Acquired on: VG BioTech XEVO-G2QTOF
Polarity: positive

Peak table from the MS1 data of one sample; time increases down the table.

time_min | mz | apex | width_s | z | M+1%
2.75 | 1090.252 | 1.1e3 | 2 | 1 | 43
2.75 | 320.167 | 7.6e2 | 2 | 1 | 27
2.75 | 716.097 | 6.2e2 | 2 | - | -
2.75 | 196.091 | 4.8e2 | 1 | - | -
2.75 | 762.108 | 1.0e3 | 2 | - | -
2.75 | 736.662 | 1.0e3 | 2 | 2 | 52
2.75 | 1116.199 | 8.1e2 | 3 | 1 | 64
2.75 | 196.098 | 7.8e2 | 1 | - | -
2.76 | 402.574 | 1.2e3 | 2 | 2 | 56
2.76 | 346.132 | 9.8e2 | 3 | - | -
2.76 | 1415.373 | 7.8e2 | 1 | 1 | 81
2.76 | 1419.387 | 7.6e2 | 2 | - | -
2.76 | 1090.745 | 7.0e2 | 2 | 2 | 70
2.76 | 175.060 | 5.4e2 | 4 | - | -
2.76 | 298.202 | 5.3e2 | 1 | 1 | 27
2.76 | 711.190 | 1.5e3 | 1 | - | -
2.76 | 205.121 | 1.3e3 | 1 | - | -
2.76 | 727.221 | 8.5e2 | 3 | - | -
2.76 | 274.065 | 4.7e2 | 2 | - | -
2.76 | 499.128 | 1.4e3 | 1 | 1 | 25
2.76 | 808.127 | 1.1e3 | 2 | - | -
2.76 | 735.148 | 6.4e2 | 2 | - | -
2.76 | 726.226 | 1.3e3 | 3 | - | -
2.76 | 196.096 | 1.2e3 | 2 | - | -
2.76 | 537.158 | 5.5e2 | 0 | - | -
2.77 | 747.153 | 1.3e3 | 4 | - | -
2.77 | 762.121 | 6.9e2 | 1 | - | -
2.77 | 516.127 | 5.2e2 | 1 | - | -
2.77 | 448.180 | 6.1e2 | 1 | - | -
2.77 | 346.125 | 5.8e2 | 1 | - | -
2.77 | 1470.307 | 6.7e2 | 2 | - | -
2.77 | 447.126 | 5.0e2 | 2 | - | -
2.77 | 718.128 | 5.2e2 | 1 | - | -
2.78 | 693.189 | 1.0e3 | 2 | - | -
2.78 | 1418.359 | 8.0e2 | 1 | - | -
2.78 | 660.184 | 7.0e2 | 1 | - | -
2.78 | 382.059 | 4.8e2 | 3 | - | -
2.78 | 352.143 | 8.0e2 | 3 | - | -
2.78 | 803.111 | 5.7e2 | 1 | 1 | 52
2.78 | 499.175 | 4.9e2 | 1 | - | -
2.78 | 1417.357 | 9.9e2 | 1 | - | -
2.78 | 579.219 | 6.9e2 | 1 | - | -
2.78 | 223.132 | 6.1e2 | 1 | - | -
2.78 | 481.138 | 7.1e2 | 3 | - | -
2.78 | 242.176 | 6.5e2 | 3 | - | -
2.79 | 139.038 | 5.2e2 | 1 | - | -
2.79 | 356.105 | 4.7e2 | 2 | - | -
2.79 | 808.110 | 1.1e3 | 1 | - | -
2.79 | 266.155 | 5.9e2 | 2 | - | -
2.79 | 346.136 | 5.3e2 | 1 | - | -
2.79 | 607.293 | 7.3e2 | 1 | - | -
2.79 | 607.284 | 9.7e2 | 2 | 1 | 26
2.79 | 721.238 | 7.2e2 | 1 | 1 | 45
2.79 | 196.062 | 6.3e2 | 2 | - | -
2.79 | 660.170 | 8.6e2 | 2 | - | -
2.79 | 705.182 | 6.8e2 | 0 | - | -
2.79 | 726.222 | 6.0e2 | 1 | - | -
2.79 | 164.040 | 5.5e2 | 2 | - | -
2.79 | 1418.386 | 5.3e2 | 1 | - | -
2.79 | 747.138 | 4.8e2 | 1 | - | -
2.80 | 158.961 | 7.0e2 | 2 | - | -
2.80 | 911.255 | 5.1e2 | 2 | - | -
2.80 | 912.266 | 5.3e2 | 1 | - | -
2.80 | 711.217 | 1.1e3 | 1 | - | -
2.80 | 159.092 | 5.4e2 | 2 | - | -
2.80 | 721.249 | 9.3e2 | 2 | - | -
2.80 | 911.273 | 8.1e2 | 2 | - | -
2.80 | 281.100 | 9.7e2 | 3 | - | -
2.80 | 146.060 | 7.6e2 | 3 | - | -
2.80 | 1418.362 | 6.0e2 | 1 | - | -
2.80 | 500.144 | 4.8e2 | 1 | - | -
2.81 | 499.147 | 7.4e2 | 1 | - | -
2.81 | 488.240 | 5.9e2 | 2 | - | -
2.81 | 413.141 | 1.2e3 | 3 | - | -
2.81 | 1417.337 | 5.8e2 | 1 | - | -
2.81 | 325.092 | 6.9e2 | 3 | - | -
2.82 | 660.174 | 6.3e2 | 2 | - | -
2.82 | 1415.381 | 6.6e2 | 2 | - | -
2.82 | 487.129 | 1.0e3 | 2 | 1 | 31
2.82 | 282.137 | 4.9e2 | 1 | - | -
2.82 | 399.103 | 9.5e2 | 2 | - | -
2.82 | 443.227 | 7.4e2 | 1 | - | -
2.82 | 399.110 | 8.2e2 | 1 | - | -
2.82 | 337.093 | 6.9e2 | 1 | - | -
2.83 | 351.141 | 1.1e3 | 1 | - | -
2.83 | 711.187 | 7.1e2 | 1 | - | -
2.83 | 706.175 | 5.7e2 | 1 | - | -
2.83 | 736.156 | 5.6e2 | 1 | - | -
2.83 | 249.123 | 5.2e2 | 1 | - | -
2.83 | 488.238 | 5.9e2 | 1 | - | -
2.83 | 282.131 | 5.7e2 | 1 | - | -
2.83 | 327.107 | 5.1e2 | 3 | - | -
2.83 | 406.206 | 1.5e3 | 2 | - | -
2.83 | 913.297 | 9.7e2 | 1 | - | -
2.83 | 518.151 | 7.3e2 | 1 | - | -
2.83 | 206.097 | 6.6e2 | 1 | - | -
2.83 | 157.051 | 5.2e2 | 2 | - | -
2.84 | 413.134 | 6.1e2 | 1 | - | -
2.84 | 454.171 | 1.3e3 | 2 | - | -
2.84 | 405.169 | 9.0e2 | 2 | - | -
2.84 | 689.171 | 8.1e2 | 5 | - | -
2.84 | 341.085 | 1.4e3 | 2 | - | -
2.84 | 517.161 | 1.3e3 | 1 | - | -
2.84 | 726.226 | 9.5e2 | 3 | - | -
2.84 | 137.059 | 7.2e2 | 2 | - | -
2.84 | 499.113 | 5.2e2 | 1 | - | -
2.84 | 736.648 | 5.1e2 | 2 | - | -
2.84 | 127.075 | 4.8e2 | 2 | - | -
2.85 | 337.091 | 1.0e3 | 1 | - | -
2.85 | 1415.382 | 1.3e3 | 1 | - | -
2.85 | 706.162 | 6.1e2 | 2 | - | -
2.85 | 487.123 | 1.5e3 | 5 | - | -
2.85 | 499.144 | 1.0e3 | 1 | - | -
2.85 | 158.961 | 5.9e2 | 3 | - | -
2.86 | 1415.362 | 1.3e3 | 2 | - | -
2.86 | 1416.388 | 7.3e2 | 1 | - | -
2.86 | 405.162 | 6.6e2 | 1 | - | -
2.86 | 205.123 | 7.6e2 | 1 | - | -
2.86 | 706.174 | 6.4e2 | 4 | - | -
2.86 | 516.124 | 1.2e3 | 4 | - | -
2.86 | 499.123 | 9.5e2 | 1 | - | -
2.86 | 224.129 | 6.4e2 | 1 | - | -
2.86 | 469.116 | 4.8e2 | 4 | 1 | 33
2.86 | 747.145 | 4.6e2 | 2 | - | -
2.86 | 337.088 | 7.8e2 | 2 | - | -
2.86 | 310.150 | 5.9e2 | 1 | - | -
2.86 | 223.136 | 4.9e2 | 1 | - | -
2.86 | 267.160 | 1.5e3 | 1 | - | -
2.86 | 1419.392 | 1.0e3 | 3 | - | -
2.86 | 518.130 | 7.2e2 | 2 | - | -
2.86 | 487.136 | 6.1e2 | 1 | - | -
2.86 | 182.083 | 5.7e2 | 1 | - | -
2.87 | 1415.372 | 1.3e3 | 3 | 1 | 68
2.87 | 249.132 | 5.5e2 | 1 | - | -
2.87 | 1418.425 | 1.0e3 | 1 | - | -
2.87 | 448.114 | 6.3e2 | 2 | - | -
2.87 | 179.067 | 5.9e2 | 2 | - | -
2.87 | 1090.255 | 5.8e2 | 3 | 2 | 74
2.87 | 705.168 | 1.5e3 | 8 | - | -
2.87 | 711.227 | 9.8e2 | 1 | - | -
2.87 | 736.157 | 7.2e2 | 2 | - | -
2.87 | 205.119 | 6.1e2 | 1 | - | -
2.87 | 708.161 | 5.5e2 | 1 | - | -
2.87 | 164.042 | 5.3e2 | 0 | - | -
2.87 | 250.139 | 5.8e2 | 1 | - | -
2.87 | 179.070 | 6.0e2 | 2 | - | -
2.87 | 224.133 | 5.5e2 | 1 | - | -
2.88 | 693.194 | 1.4e3 | 5 | - | -
2.88 | 181.086 | 9.2e2 | 2 | - | -
2.88 | 1416.392 | 7.1e2 | 1 | - | -
2.88 | 664.330 | 4.8e2 | 1 | - | -
2.88 | 142.086 | 1.5e3 | 3 | - | -
2.88 | 974.350 | 1.5e3 | 1 | - | -
2.88 | 1416.376 | 8.5e2 | 2 | - | -
2.89 | 224.127 | 7.8e2 | 2 | - | -
2.89 | 663.324 | 6.8e2 | 2 | - | -
2.89 | 619.251 | 5.4e2 | 1 | - | -
2.89 | 205.117 | 4.7e2 | 1 | - | -
2.89 | 518.137 | 6.1e2 | 1 | - | -
2.89 | 747.157 | 5.0e2 | 1 | - | -
2.89 | 663.350 | 4.9e2 | 2 | - | -
2.89 | 971.335 | 4.6e2 | 2 | - | -
2.89 | 736.149 | 5.5e2 | 1 | - | -
2.90 | 243.142 | 9.3e2 | 2 | - | -
2.90 | 973.366 | 8.3e2 | 1 | - | -
2.90 | 663.340 | 6.3e2 | 1 | 1 | 53
2.90 | 693.170 | 5.2e2 | 3 | - | -
2.90 | 251.142 | 8.0e2 | 1 | - | -
2.90 | 974.336 | 6.8e2 | 1 | 1 | 44
2.90 | 487.115 | 1.1e3 | 1 | - | -
2.90 | 518.144 | 6.5e2 | 2 | - | -
2.90 | 1419.411 | 5.1e2 | 1 | - | -
2.90 | 735.654 | 4.8e2 | 2 | - | -
2.90 | 448.114 | 8.1e2 | 1 | - | -
2.91 | 280.115 | 1.1e3 | 2 | - | -
2.91 | 243.145 | 5.2e2 | 1 | - | -
2.91 | 516.116 | 6.5e2 | 2 | - | -
2.91 | 251.138 | 1.2e3 | 2 | - | -
2.91 | 1418.377 | 9.3e2 | 1 | - | -
2.92 | 680.216 | 5.3e2 | 1 | - | -
2.92 | 280.118 | 1.3e3 | 1 | - | -
2.92 | 711.206 | 8.1e2 | 4 | 1 | 31
2.92 | 499.131 | 6.0e2 | 1 | - | -
2.92 | 680.232 | 4.8e2 | 1 | - | -
2.93 | 708.185 | 9.1e2 | 1 | - | -
2.93 | 243.143 | 5.8e2 | 2 | - | -
2.93 | 1335.362 | 6.5e2 | 1 | - | -
2.93 | 303.052 | 5.8e2 | 2 | - | -
2.93 | 181.048 | 5.8e2 | 1 | - | -
2.93 | 774.220 | 1.5e3 | 2 | 1 | 34
2.94 | 289.084 | 6.0e2 | 1 | - | -
2.94 | 193.070 | 6.5e2 | 4 | - | -
2.94 | 267.157 | 6.5e2 | 1 | - | -
2.94 | 467.114 | 5.5e2 | 2 | - | -
2.95 | 189.091 | 1.5e3 | 3 | - | -
2.95 | 234.133 | 9.5e2 | 2 | - | -
2.95 | 666.223 | 7.5e2 | 1 | 1 | 32
2.95 | 223.130 | 7.3e2 | 1 | - | -
2.95 | 774.199 | 7.0e2 | 1 | - | -
2.95 | 251.138 | 1.4e3 | 4 | - | -
2.95 | 208.104 | 7.4e2 | 3 | - | -
2.95 | 165.092 | 6.0e2 | 3 | - | -
2.95 | 654.196 | 5.3e2 | 2 | - | -
2.95 | 289.078 | 5.0e2 | 1 | - | -
2.95 | 147.079 | 8.9e2 | 3 | - | -
2.95 | 666.217 | 7.0e2 | 1 | - | -
2.96 | 388.155 | 5.0e2 | 0 | - | -
2.96 | 223.135 | 7.8e2 | 0 | - | -
2.96 | 654.207 | 6.1e2 | 1 | - | -
2.96 | 171.138 | 7.8e2 | 3 | - | -
2.96 | 295.060 | 7.0e2 | 3 | - | -
2.96 | 467.112 | 5.2e2 | 1 | - | -
2.96 | 209.156 | 5.0e2 | 2 | - | -
2.97 | 773.195 | 8.7e2 | 1 | - | -
2.97 | 181.050 | 7.7e2 | 3 | - | -
2.97 | 205.122 | 1.1e3 | 4 | - | -
2.97 | 337.088 | 5.5e2 | 2 | - | -
2.97 | 305.066 | 5.0e2 | 1 | - | -
2.97 | 165.090 | 6.0e2 | 1 | - | -
2.97 | 181.087 | 6.1e2 | 2 | - | -
2.98 | 353.088 | 7.3e2 | 2 | - | -
2.98 | 705.161 | 7.3e2 | 2 | 1 | 36
2.98 | 223.133 | 7.3e2 | 1 | - | -
2.98 | 388.168 | 4.7e2 | 1 | - | -
2.98 | 388.154 | 7.5e2 | 1 | - | -
2.98 | 535.150 | 5.8e2 | 1 | - | -
2.98 | 165.087 | 5.2e2 | 1 | - | -
2.98 | 242.141 | 4.7e2 | 2 | - | -
2.99 | 544.203 | 4.9e2 | 1 | - | -
2.99 | 596.273 | 5.5e2 | 1 | - | -
2.99 | 177.051 | 5.0e2 | 1 | - | -
2.99 | 447.100 | 4.9e2 | 2 | - | -
2.99 | 707.168 | 7.2e2 | 1 | - | -
2.99 | 693.192 | 6.6e2 | 1 | - | -
2.99 | 518.130 | 6.1e2 | 0 | - | -
2.99 | 323.125 | 4.6e2 | 2 | - | -
3.00 | 355.098 | 8.4e2 | 1 | - | -
3.00 | 708.185 | 5.0e2 | 1 | - | -
3.00 | 158.961 | 9.3e2 | 9 | - | -
3.00 | 692.211 | 6.1e2 | 1 | - | -
3.00 | 181.051 | 5.4e2 | 1 | - | -
3.00 | 341.135 | 5.2e2 | 1 | - | -
3.00 | 147.043 | 4.8e2 | 3 | - | -
3.00 | 518.136 | 7.4e2 | 1 | - | -
3.00 | 207.138 | 5.0e2 | 3 | - | -
3.01 | 579.206 | 7.0e2 | 2 | - | -
3.01 | 266.164 | 6.4e2 | 2 | - | -
3.01 | 471.123 | 4.7e2 | 3 | - | -
3.01 | 499.124 | 9.0e2 | 2 | - | -
3.01 | 499.140 | 6.0e2 | 1 | - | -
3.01 | 130.158 | 8.6e2 | 2 | - | -
3.01 | 161.059 | 7.8e2 | 3 | - | -
3.01 | 493.215 | 9.0e2 | 3 | - | -
3.01 | 193.086 | 8.5e2 | 2 | - | -
3.01 | 365.134 | 5.3e2 | 2 | - | -
3.02 | 493.224 | 6.1e2 | 2 | - | -
3.02 | 347.128 | 6.0e2 | 3 | - | -
3.02 | 295.061 | 5.7e2 | 1 | - | -
3.02 | 261.127 | 4.6e2 | 1 | - | -
3.02 | 149.074 | 9.0e2 | 2 | - | -
3.02 | 628.172 | 4.6e2 | 0 | - | -
3.02 | 535.145 | 1.4e3 | 1 | 1 | 33
3.02 | 692.201 | 8.8e2 | 1 | - | -
3.02 | 710.208 | 1.6e3 | 2 | - | -
3.02 | 707.193 | 1.3e3 | 1 | - | -
3.02 | 518.139 | 1.0e3 | 1 | - | -
3.02 | 273.061 | 8.1e2 | 1 | - | -
3.03 | 209.153 | 1.3e3 | 3 | 1 | 19
3.03 | 197.078 | 8.4e2 | 1 | - | -
3.03 | 266.158 | 6.6e2 | 1 | - | -
3.03 | 207.064 | 5.9e2 | 3 | - | -
3.03 | 147.042 | 5.4e2 | 2 | - | -
3.03 | 478.646 | 1.2e3 | 1 | 2 | 45
3.03 | 692.173 | 5.5e2 | 1 | - | -
3.03 | 318.156 | 1.4e3 | 1 | 1 | 15
3.03 | 693.209 | 9.2e2 | 0 | 1 | 36
3.03 | 225.151 | 6.3e2 | 1 | - | -
3.03 | 447.115 | 1.2e3 | 3 | - | -
3.03 | 193.082 | 5.0e2 | 1 | - | -
3.03 | 153.126 | 4.8e2 | 3 | - | -
3.03 | 144.081 | 6.1e2 | 2 | - | -
3.03 | 499.116 | 5.0e2 | 1 | - | -
3.04 | 469.141 | 8.7e2 | 1 | 2 | 66
3.04 | 693.198 | 1.0e3 | 1 | 1 | 33
3.04 | 579.198 | 5.0e2 | 1 | - | -
3.04 | 251.139 | 1.2e3 | 3 | - | -
3.04 | 177.053 | 5.8e2 | 2 | - | -
3.04 | 499.194 | 1.0e3 | 2 | - | -
3.04 | 130.161 | 5.1e2 | 1 | - | -
3.05 | 443.229 | 1.5e3 | 2 | - | -
3.05 | 301.037 | 1.3e3 | 2 | - | -
3.05 | 955.308 | 9.7e2 | 2 | 1 | 74
3.05 | 710.207 | 5.4e2 | 0 | - | -
3.05 | 1063.298 | 4.8e2 | 2 | - | -
3.05 | 443.235 | 9.2e2 | 1 | - | -
3.05 | 832.243 | 6.8e2 | 2 | 1 | 35
3.05 | 401.160 | 7.4e2 | 1 | - | -
3.06 | 728.173 | 8.2e2 | 2 | - | -
3.06 | 601.083 | 4.7e2 | 1 | - | -
3.06 | 543.636 | 5.2e2 | 1 | - | -
3.06 | 135.044 | 7.4e2 | 4 | - | -
3.06 | 709.198 | 1.3e3 | 1 | - | -
3.06 | 913.713 | 5.5e2 | 1 | - | -
3.06 | 707.189 | 1.3e3 | 1 | 1 | 46
3.06 | 561.115 | 5.9e2 | 3 | - | -
3.06 | 955.277 | 5.3e2 | 1 | - | -
3.07 | 1118.215 | 4.7e2 | 0 | - | -
3.07 | 499.134 | 5.5e2 | 1 | - | -
3.07 | 763.111 | 9.0e2 | 2 | 1 | 38
3.07 | 1117.214 | 1.1e3 | 4 | - | -
3.07 | 763.131 | 6.9e2 | 1 | 1 | 51
3.07 | 358.110 | 6.2e2 | 3 | - | -
3.07 | 499.123 | 1.2e3 | 2 | 1 | 26
3.07 | 175.148 | 6.4e2 | 3 | - | -
3.07 | 913.722 | 5.3e2 | 1 | - | -
3.08 | 709.205 | 1.0e3 | 1 | - | -
3.08 | 955.291 | 4.9e2 | 2 | - | -
3.08 | 301.038 | 4.8e2 | 2 | - | -
3.08 | 558.112 | 1.3e3 | 2 | - | -
3.08 | 913.204 | 8.7e2 | 3 | 2 | 74
3.08 | 515.119 | 1.4e3 | 2 | - | -
3.08 | 708.177 | 5.5e2 | 4 | - | -
3.09 | 1118.213 | 6.1e2 | 1 | - | -
3.09 | 560.612 | 1.1e3 | 2 | - | -
3.09 | 558.614 | 7.2e2 | 2 | - | -
3.09 | 736.659 | 1.4e3 | 4 | - | -
3.09 | 737.173 | 8.2e2 | 1 | - | -
3.09 | 728.671 | 6.2e2 | 3 | - | -
3.09 | 543.634 | 5.5e2 | 3 | 2 | 48
3.09 | 601.074 | 5.3e2 | 1 | - | -
3.09 | 377.087 | 5.1e2 | 1 | - | -
3.09 | 499.131 | 6.1e2 | 1 | - | -
3.10 | 1116.200 | 1.1e3 | 4 | - | -
3.10 | 668.236 | 6.3e2 | 1 | - | -
3.10 | 499.114 | 4.8e2 | 1 | - | -
3.10 | 551.122 | 7.0e2 | 1 | - | -
3.10 | 251.140 | 6.9e2 | 5 | - | -
3.10 | 763.094 | 4.7e2 | 2 | - | -
3.10 | 728.171 | 5.6e2 | 2 | - | -
3.10 | 710.210 | 5.9e2 | 1 | - | -
3.10 | 193.049 | 5.4e2 | 4 | - | -
3.10 | 506.203 | 5.0e2 | 1 | - | -
3.11 | 560.615 | 9.1e2 | 1 | - | -
3.11 | 543.137 | 7.6e2 | 7 | 1 | 32
3.11 | 579.271 | 1.5e3 | 1 | - | -
3.11 | 265.153 | 9.1e2 | 3 | 1 | 20
3.11 | 713.155 | 6.1e2 | 3 | - | -
3.11 | 594.253 | 6.1e2 | 2 | - | -
3.11 | 736.640 | 5.5e2 | 1 | - | -
3.11 | 763.106 | 5.3e2 | 3 | - | -
3.11 | 506.208 | 5.6e2 | 2 | - | -
3.11 | 691.177 | 5.8e2 | 4 | - | -
3.11 | 179.034 | 5.4e2 | 5 | - | -
3.12 | 273.063 | 5.8e2 | 1 | - | -
3.12 | 1117.191 | 5.7e2 | 2 | - | -
3.12 | 763.120 | 5.1e2 | 2 | - | -
3.12 | 227.092 | 7.0e2 | 3 | - | -
3.12 | 517.135 | 1.3e3 | 3 | 1 | 26
3.12 | 354.090 | 6.6e2 | 4 | - | -
3.12 | 171.100 | 5.5e2 | 3 | - | -
3.12 | 401.169 | 6.7e2 | 1 | - | -
3.12 | 310.148 | 5.3e2 | 3 | - | -
3.13 | 219.148 | 1.5e3 | 3 | - | -
3.13 | 693.203 | 5.4e2 | 3 | - | -
3.13 | 273.060 | 7.7e2 | 3 | - | -
3.15 | 707.184 | 1.0e3 | 4 | - | -
3.15 | 433.146 | 5.6e2 | 2 | - | -
3.15 | 684.232 | 5.4e2 | 2 | 1 | 30
3.15 | 207.066 | 5.3e2 | 2 | - | -
3.15 | 612.168 | 1.2e3 | 2 | - | -
3.15 | 472.247 | 1.1e3 | 2 | - | -
3.15 | 595.257 | 1.1e3 | 2 | - | -
3.15 | 757.219 | 8.8e2 | 2 | 1 | 37
3.15 | 175.147 | 6.3e2 | 3 | - | -
3.15 | 175.112 | 5.1e2 | 3 | - | -
3.15 | 264.123 | 6.9e2 | 3 | - | -
3.15 | 597.182 | 6.6e2 | 2 | 1 | 38
3.15 | 449.112 | 6.2e2 | 4 | - | -
3.15 | 387.193 | 6.1e2 | 2 | - | -
3.15 | 402.686 | 5.7e2 | 2 | - | -
3.15 | 595.211 | 5.3e2 | 2 | - | -
3.16 | 611.143 | 1.3e3 | 2 | - | -
3.16 | 871.229 | 5.1e2 | 3 | - | -
3.16 | 251.137 | 9.9e2 | 3 | - | -
3.16 | 147.043 | 4.8e2 | 4 | - | -
3.16 | 595.245 | 7.6e2 | 1 | - | -
3.16 | 227.167 | 5.3e2 | 3 | - | -
3.16 | 402.185 | 1.3e3 | 3 | - | -
3.16 | 175.145 | 5.1e2 | 1 | - | -
3.16 | 517.143 | 6.6e2 | 1 | - | -
3.16 | 133.065 | 6.0e2 | 3 | - | -
3.17 | 472.238 | 9.5e2 | 1 | - | -
3.17 | 612.162 | 8.5e2 | 1 | - | -
3.17 | 757.228 | 5.2e2 | 1 | - | -
3.17 | 158.960 | 4.9e2 | 4 | - | -
3.17 | 387.201 | 8.5e2 | 1 | - | -
3.17 | 208.141 | 4.8e2 | 2 | - | -
3.17 | 209.153 | 1.2e3 | 3 | - | -
3.17 | 337.090 | 5.9e2 | 1 | - | -
3.17 | 871.232 | 5.0e2 | 1 | - | -
